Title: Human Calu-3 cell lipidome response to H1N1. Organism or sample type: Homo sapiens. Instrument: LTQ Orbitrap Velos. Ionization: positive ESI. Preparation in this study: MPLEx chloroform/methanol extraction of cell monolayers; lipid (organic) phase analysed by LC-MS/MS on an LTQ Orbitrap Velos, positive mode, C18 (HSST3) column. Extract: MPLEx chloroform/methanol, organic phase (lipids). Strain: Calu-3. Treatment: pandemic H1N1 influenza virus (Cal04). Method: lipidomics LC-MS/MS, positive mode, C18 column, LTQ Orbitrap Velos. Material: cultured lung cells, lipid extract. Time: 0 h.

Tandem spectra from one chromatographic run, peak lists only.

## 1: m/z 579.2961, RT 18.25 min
- strong: 465.1673
- medium: 523.1583 579.2963
- weak: 390.9838 409.1065 441.3666 467.1131 519.3942 521.3648 549.2259 560.5139 561.3784

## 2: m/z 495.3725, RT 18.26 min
- strong: 267.1629 285.1735
- weak: 303.1840

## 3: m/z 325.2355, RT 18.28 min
- strong: 307.2457
- medium: 104.9809 163.1201 191.0185 216.1817 219.1353 242.2883 267.0671 269.2959 279.2831 281.1134
- weak: 95.0962 209.1921 215.1190 232.1797 265.1908 272.9426 308.3107

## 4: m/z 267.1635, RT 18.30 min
- strong: 267.1631
- medium: 185.1721 249.2480
- weak: 123.1141 133.1111 135.1068 137.1250 151.1379 155.0684 169.1213 179.2203 195.1458 209.1452 211.0956 221.2234 225.1488 231.1798 235.1749

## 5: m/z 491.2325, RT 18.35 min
- strong: 435.1692 491.2310
- medium: 271.1454
- weak: 165.0311 184.0729 215.0825 379.1072

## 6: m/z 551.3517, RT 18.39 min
- strong: 183.9999
- medium: 184.9708
- weak: 533.3208 534.3309

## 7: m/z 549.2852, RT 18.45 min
- strong: 435.2084 493.2379 531.4056
- medium: 444.2516 491.2784 514.4731 530.3502
- weak: 184.0422 207.9649 220.8299 321.2718 443.3307 461.3694 473.3577 489.3251 517.2632 532.4230 540.9061

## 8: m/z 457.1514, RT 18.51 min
- strong: 439.2891
- medium: 250.9669 438.2975
- weak: 214.2119 223.1888 227.1601 267.0887 308.2418 316.7681 352.3730 393.2546 394.6824 397.2878 399.1855 415.2486 421.2281 425.2043 440.1598

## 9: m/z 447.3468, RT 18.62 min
- strong: 391.1320
- medium: 231.0005 429.1934
- weak: 161.0783 174.9385 253.1898 289.0949 307.2416 309.2917 335.1059 343.1399 387.0702 389.2177 411.1366 430.1354 431.1126

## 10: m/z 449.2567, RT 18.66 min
- strong: 242.9486 431.3225
- medium: 255.0951 391.1274 393.1228 417.1339
- weak: 146.9787 273.2012 361.1323 386.9982 389.4130 406.4200 407.2740 413.4832 432.3602

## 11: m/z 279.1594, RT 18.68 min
- strong: 261.2026
- medium: 166.9977 169.1456 215.2197
- weak: 113.0883 127.1345 135.0820 140.9618 155.0278 159.1511 168.1821 175.0226 181.1139 219.2604 256.1109 276.0966

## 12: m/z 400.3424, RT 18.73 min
- strong: 341.2469
- medium: 283.2444
- weak: 239.1925 300.1773 311.3128 382.2278
